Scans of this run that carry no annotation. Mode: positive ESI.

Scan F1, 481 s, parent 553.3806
- +++ over 30%: 553.379
- ++ 10 to 30%: 550.627
- + up to 10%: 97.070, 173.134, 184.866, 216.913, 355.065, 357.196, 363.160, 413.260, 414.268, 551.256, 551.306, 551.357, 551.495, 551.627

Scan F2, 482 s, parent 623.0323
- +++ over 30%: 540.004, 623.032
- ++ 10 to 30%: 393.964, 415.965, 455.982, 475.991, 477.984, 541.008, 558.015
- + up to 10%: 289.930, 291.925, 331.943, 351.954, 353.948, 413.971

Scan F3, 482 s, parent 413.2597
- +++ over 30%: 301.127, 413.259
- ++ 10 to 30%: 188.994
- + up to 10%: 135.088, 170.982, 184.870

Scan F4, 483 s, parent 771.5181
- +++ over 30%: 194.983
- ++ 10 to 30%: 577.518, 603.534, 771.520
- + up to 10%: 195.989, 578.521, 599.497, 600.504, 604.535

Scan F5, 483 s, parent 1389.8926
- +++ over 30%: 1389.894
- + up to 10%: 80.998, 129.031, 155.080

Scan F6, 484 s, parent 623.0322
- +++ over 30%: 477.985, 540.003, 623.031
- ++ 10 to 30%: 393.964, 413.970, 415.966, 455.982, 475.990, 558.015
- + up to 10%: 289.931, 331.944, 351.950, 457.978, 541.008

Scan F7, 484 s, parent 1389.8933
- +++ over 30%: 1389.892
- + up to 10%: 223.147, 695.428, 709.449

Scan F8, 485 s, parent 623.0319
- +++ over 30%: 477.985, 540.004, 623.032
- ++ 10 to 30%: 393.962, 413.970, 415.966, 455.982, 475.989, 558.016
- + up to 10%: 289.929, 329.946, 331.942, 351.950, 353.947, 373.957, 457.977, 541.006

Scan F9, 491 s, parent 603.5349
- +++ over 30%: 601.465
- ++ 10 to 30%: 284.805, 603.534
- + up to 10%: 81.037, 83.053, 95.052, 149.110, 184.868, 242.834, 247.222, 265.232, 265.257, 285.806, 346.784

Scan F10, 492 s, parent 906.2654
- +++ over 30%: 221.067, 239.078, 299.050, 355.060, 359.018, 429.084
- ++ 10 to 30%: 149.020, 167.032, 225.025, 281.036, 283.008, 300.050, 341.013, 356.061, 357.058, 360.018, 430.082, 431.081

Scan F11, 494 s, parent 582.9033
- +++ over 30%: 582.904
- + up to 10%: 173.132, 184.865, 284.796, 310.824, 346.775, 543.584, 579.520, 580.526, 581.316, 581.391

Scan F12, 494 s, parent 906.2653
- +++ over 30%: 221.067, 239.077, 299.051, 355.059, 356.061, 359.018, 429.083, 430.082
- ++ 10 to 30%: 167.033, 225.023, 281.035, 295.089, 300.049, 341.006, 357.061, 360.019, 415.027, 431.081

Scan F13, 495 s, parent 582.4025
- +++ over 30%: 582.402
- + up to 10%: 80.914, 82.913, 123.022, 158.937, 184.866, 282.270, 310.818, 346.784, 388.839, 558.020, 579.329, 579.391, 579.525, 580.426

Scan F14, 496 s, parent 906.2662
- +++ over 30%: 221.065, 239.079, 299.050, 355.058, 359.019, 429.083
- ++ 10 to 30%: 149.021, 167.033, 225.026, 240.077, 281.038, 283.009, 341.008, 356.061, 357.059, 415.033, 430.083, 431.083

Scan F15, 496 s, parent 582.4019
- +++ over 30%: 582.401
- + up to 10%: 173.132, 183.066, 231.172, 242.829, 284.800, 313.190, 346.777, 371.233, 378.816, 411.161, 437.193, 441.290, 558.010, 579.535, 580.515

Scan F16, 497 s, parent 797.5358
- +++ over 30%: 194.983
- ++ 10 to 30%: 198.953, 603.535, 794.505, 797.536
- + up to 10%: 176.969, 184.051, 195.986, 265.236, 577.519, 604.541, 625.519, 626.522, 637.391, 638.397, 793.502, 795.514

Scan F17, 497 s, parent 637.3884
- +++ over 30%: 142.912, 637.388
- + up to 10%: 117.043, 158.943, 184.866, 193.064, 284.808, 285.797, 346.792, 348.778, 487.257, 619.376, 634.158, 634.436, 635.147, 635.380, 635.451

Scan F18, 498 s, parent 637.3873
- +++ over 30%: 142.913, 637.388
- + up to 10%: 111.088, 125.909, 144.909, 158.938, 184.865, 242.828, 284.801, 391.185, 441.306, 446.708, 619.375, 634.148, 635.150, 635.377, 635.461

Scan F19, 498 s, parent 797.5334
- +++ over 30%: 194.982
- ++ 10 to 30%: 603.538, 794.505, 797.533
- + up to 10%: 195.985, 198.957, 577.519, 604.546, 625.518, 626.523, 793.501, 795.505

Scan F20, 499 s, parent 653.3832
- +++ over 30%: 142.913, 651.371, 653.380
- ++ 10 to 30%: 141.907, 184.869, 571.466, 607.346, 608.341, 635.368
- + up to 10%: 125.908, 160.922, 210.981, 284.803, 525.293, 527.274, 567.306, 568.324, 569.311

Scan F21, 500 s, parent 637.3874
- +++ over 30%: 142.912, 637.386
- + up to 10%: 123.089, 125.908, 144.909, 162.881, 184.870, 284.804, 352.785, 391.180, 441.292, 527.275, 619.381, 634.149, 634.424, 635.140, 635.371, 635.474

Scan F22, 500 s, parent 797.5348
- +++ over 30%: 194.982
- ++ 10 to 30%: 198.954, 603.534, 794.502, 797.533
- + up to 10%: 195.985, 577.521, 604.537, 625.516, 626.520, 637.384, 793.497, 795.510

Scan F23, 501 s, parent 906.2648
- +++ over 30%: 239.077, 299.047, 355.061, 356.059, 359.020, 429.082, 430.082
- ++ 10 to 30%: 149.020, 221.068, 225.026, 281.036, 284.995, 295.091, 341.010, 357.060, 360.023, 415.027, 431.082

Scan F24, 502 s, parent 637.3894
- +++ over 30%: 142.912, 637.388
- ++ 10 to 30%: 635.371
- + up to 10%: 80.913, 95.050, 144.911, 160.927, 226.862, 284.801, 441.291, 442.297, 443.291, 447.247, 485.257, 619.382, 634.154, 635.153, 635.448

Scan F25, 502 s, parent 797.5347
- +++ over 30%: 194.982
- ++ 10 to 30%: 603.535, 794.503, 797.533
- + up to 10%: 198.953, 604.542, 625.516, 795.507

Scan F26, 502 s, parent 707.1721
- +++ over 30%: 707.170
- ++ 10 to 30%: 637.388
- + up to 10%: 223.047, 283.031, 284.798, 300.050, 342.996, 355.062, 356.060, 357.065, 358.053, 359.054, 361.020, 362.018, 373.091, 551.320, 638.391, 705.351

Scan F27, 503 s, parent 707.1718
- +++ over 30%: 637.387, 707.171
- ++ 10 to 30%: 142.911, 638.388, 705.324
- + up to 10%: 123.088, 184.867, 210.944, 223.054, 244.829, 357.058, 359.029, 441.295, 528.449, 567.415, 639.381, 669.322, 669.394

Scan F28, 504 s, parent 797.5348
- +++ over 30%: 194.983
- ++ 10 to 30%: 603.536, 794.503, 797.532
- + up to 10%: 198.955, 441.290, 577.514, 604.532, 625.512, 793.494, 795.503

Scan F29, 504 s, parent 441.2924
- +++ over 30%: 441.291
- ++ 10 to 30%: 315.147
- + up to 10%: 121.036, 162.889, 184.865, 346.782, 359.028, 439.339

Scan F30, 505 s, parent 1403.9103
- +++ over 30%: 1403.911
- + up to 10%: 283.135, 441.287, 671.331

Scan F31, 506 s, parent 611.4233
- +++ over 30%: 611.423
- + up to 10%: 163.887, 173.131, 184.866, 266.976, 284.807, 284.998, 300.059, 344.818, 355.059, 356.057, 371.089, 441.288, 442.296, 531.404, 533.432, 534.437, 609.357

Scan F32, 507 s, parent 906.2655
- +++ over 30%: 221.065, 239.078, 299.051, 355.060, 356.063, 359.019, 429.084
- ++ 10 to 30%: 149.021, 167.031, 225.023, 240.079, 283.002, 285.000, 300.050, 357.056, 360.019, 430.086, 431.079

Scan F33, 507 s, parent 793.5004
- +++ over 30%: 194.982, 198.953, 603.536, 793.501
- ++ 10 to 30%: 604.542
- + up to 10%: 109.068, 184.055, 195.984, 216.966, 339.287, 400.742, 577.519, 625.511, 635.368, 651.389

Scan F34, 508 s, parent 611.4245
- +++ over 30%: 611.424
- + up to 10%: 173.130, 174.130, 184.865, 200.932, 231.179, 250.240, 284.794, 310.306, 346.773, 355.062, 356.059, 441.290, 533.431, 534.415, 609.371

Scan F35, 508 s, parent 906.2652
- +++ over 30%: 239.077, 299.050, 355.062, 356.062, 359.019, 429.081, 430.083
- ++ 10 to 30%: 149.020, 221.067, 225.025, 240.079, 284.997, 341.011, 357.059, 360.021, 361.017, 415.033, 431.083

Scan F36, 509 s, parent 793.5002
- +++ over 30%: 194.982, 198.955, 793.503
- ++ 10 to 30%: 603.537
- + up to 10%: 195.986, 216.968, 284.798, 489.256, 511.243, 537.255, 577.517, 578.519, 604.534, 625.524, 637.385, 651.368

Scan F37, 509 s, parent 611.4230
- +++ over 30%: 611.424
- + up to 10%: 82.910, 173.132, 184.867, 284.801, 342.768, 355.065, 356.059, 357.060, 383.003, 441.288, 515.420, 531.407, 533.433, 534.431, 535.447, 609.356, 609.752

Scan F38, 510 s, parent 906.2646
- +++ over 30%: 239.078, 299.048, 355.060, 356.062, 359.022, 429.082, 430.083
- ++ 10 to 30%: 149.019, 167.033, 221.065, 225.026, 281.038, 300.050, 341.009, 357.056, 360.020, 415.030, 431.080

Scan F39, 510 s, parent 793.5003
- +++ over 30%: 194.983, 198.954, 603.534, 793.501
- + up to 10%: 142.913, 184.052, 195.986, 216.966, 226.935, 265.242, 284.801, 489.258, 515.270, 537.266, 577.519, 578.523, 604.540, 625.526

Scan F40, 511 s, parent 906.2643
- +++ over 30%: 221.067, 239.078, 299.051, 355.060, 359.020, 429.083, 430.084
- ++ 10 to 30%: 149.020, 225.025, 240.078, 281.037, 295.091, 300.049, 341.009, 356.063, 357.061, 360.021, 431.083

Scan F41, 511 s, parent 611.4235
- +++ over 30%: 611.423
- ++ 10 to 30%: 533.430
- + up to 10%: 80.911, 184.866, 200.930, 223.050, 224.046, 266.985, 284.798, 284.992, 346.784, 355.063, 356.054, 371.099, 430.081, 534.434, 535.440, 608.615

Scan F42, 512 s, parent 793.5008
- +++ over 30%: 194.983, 198.954, 793.499
- ++ 10 to 30%: 603.540
- + up to 10%: 184.052, 190.883, 195.985, 216.901, 216.967, 265.236, 284.797, 455.314, 511.236, 577.518, 578.534, 604.543, 625.525, 651.363

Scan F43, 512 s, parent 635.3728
- +++ over 30%: 142.912, 635.371
- ++ 10 to 30%: 633.151
- + up to 10%: 82.911, 144.907, 160.925, 162.885, 177.057, 184.872, 284.800, 296.247, 346.781, 633.322

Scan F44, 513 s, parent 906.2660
- +++ over 30%: 239.079, 299.049, 355.061, 359.019, 429.083
- ++ 10 to 30%: 167.031, 221.065, 225.026, 240.079, 281.037, 284.995, 300.049, 341.011, 356.062, 357.058, 415.033, 430.085, 431.080

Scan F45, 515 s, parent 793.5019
- +++ over 30%: 194.982, 198.954, 603.535, 793.501
- ++ 10 to 30%: 577.524, 604.535, 625.518, 655.400
- + up to 10%: 176.972, 190.882, 195.985, 284.802, 339.279, 352.799, 455.321, 489.259, 511.235, 578.521

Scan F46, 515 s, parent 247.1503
- +++ over 30%: 124.058
- ++ 10 to 30%: 148.062, 165.089
- + up to 10%: 83.026, 106.054, 107.029, 189.089

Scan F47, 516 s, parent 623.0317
- +++ over 30%: 477.985, 540.004, 558.015, 623.033
- ++ 10 to 30%: 393.964, 413.971, 415.966, 455.984, 475.991, 541.010
- + up to 10%: 269.922, 289.930, 309.941, 331.944, 351.950, 353.946, 457.980, 478.980

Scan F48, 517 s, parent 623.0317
- +++ over 30%: 477.985, 540.004, 623.032
- ++ 10 to 30%: 331.944, 393.961, 413.970, 415.967, 455.982, 475.990, 541.007, 558.014
- + up to 10%: 289.929, 291.926, 351.950, 353.948, 391.968, 457.981, 478.984

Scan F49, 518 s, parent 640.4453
- +++ over 30%: 640.446
- + up to 10%: 142.912, 173.129, 243.160, 267.102, 284.799, 286.800, 346.168, 500.274, 500.482, 540.502, 557.459, 637.143, 637.389, 638.388, 638.445, 638.663

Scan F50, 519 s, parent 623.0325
- +++ over 30%: 477.985, 540.005, 623.031
- ++ 10 to 30%: 331.943, 393.963, 413.971, 415.965, 455.983, 475.989, 541.008, 558.014
- + up to 10%: 289.929, 329.948, 351.949, 353.947, 457.979

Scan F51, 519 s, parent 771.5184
- +++ over 30%: 194.982
- ++ 10 to 30%: 577.520, 603.533, 771.515
- + up to 10%: 195.987, 265.237, 578.520, 599.501, 600.506

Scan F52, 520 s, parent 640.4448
- +++ over 30%: 640.446
- + up to 10%: 80.913, 115.082, 117.063, 142.910, 173.130, 184.864, 242.830, 262.239, 280.249, 282.809, 284.807, 355.061, 446.310, 500.471, 637.386, 638.388, 638.659

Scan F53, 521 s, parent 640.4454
- +++ over 30%: 640.444
- + up to 10%: 80.914, 107.057, 142.912, 184.865, 200.931, 284.800, 285.800, 329.189, 346.770, 352.788, 427.296, 500.475, 518.481, 637.151, 637.271, 637.375, 638.388

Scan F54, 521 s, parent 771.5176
- +++ over 30%: 194.983
- ++ 10 to 30%: 577.519, 603.535, 771.519
- + up to 10%: 578.522, 599.497, 600.506

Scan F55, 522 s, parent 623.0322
- +++ over 30%: 477.985, 540.004, 623.031
- ++ 10 to 30%: 331.944, 393.963, 413.973, 415.965, 455.983, 475.990, 541.005, 558.015
- + up to 10%: 269.922, 289.929, 290.916, 351.950, 395.961, 457.978, 478.982

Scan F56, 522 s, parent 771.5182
- +++ over 30%: 194.982
- ++ 10 to 30%: 577.519, 603.532, 771.522
- + up to 10%: 195.984, 578.523, 599.501

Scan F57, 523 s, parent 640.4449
- +++ over 30%: 640.444
- + up to 10%: 80.913, 142.914, 149.106, 175.117, 184.864, 207.077, 233.158, 237.199, 284.798, 344.758, 518.490, 519.501, 542.455, 637.387, 638.401

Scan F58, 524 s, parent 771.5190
- +++ over 30%: 194.983
- ++ 10 to 30%: 577.520, 603.536, 771.517
- + up to 10%: 578.523, 599.499, 600.506, 604.533

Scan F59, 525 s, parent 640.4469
- +++ over 30%: 640.441
- ++ 10 to 30%: 142.913, 284.799, 500.482, 637.390, 638.390
- + up to 10%: 90.942, 123.018, 302.790, 306.803, 359.020, 437.202, 469.338, 518.485, 637.255, 638.140

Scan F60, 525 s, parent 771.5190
- +++ over 30%: 194.983
- ++ 10 to 30%: 577.519, 603.534, 771.517
- + up to 10%: 176.971, 195.986, 578.522, 599.502

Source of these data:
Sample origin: Cyanobacteria
Instrument: maXis
Method: C18 reversed phase, ESI, maXis Q-TOF
Study: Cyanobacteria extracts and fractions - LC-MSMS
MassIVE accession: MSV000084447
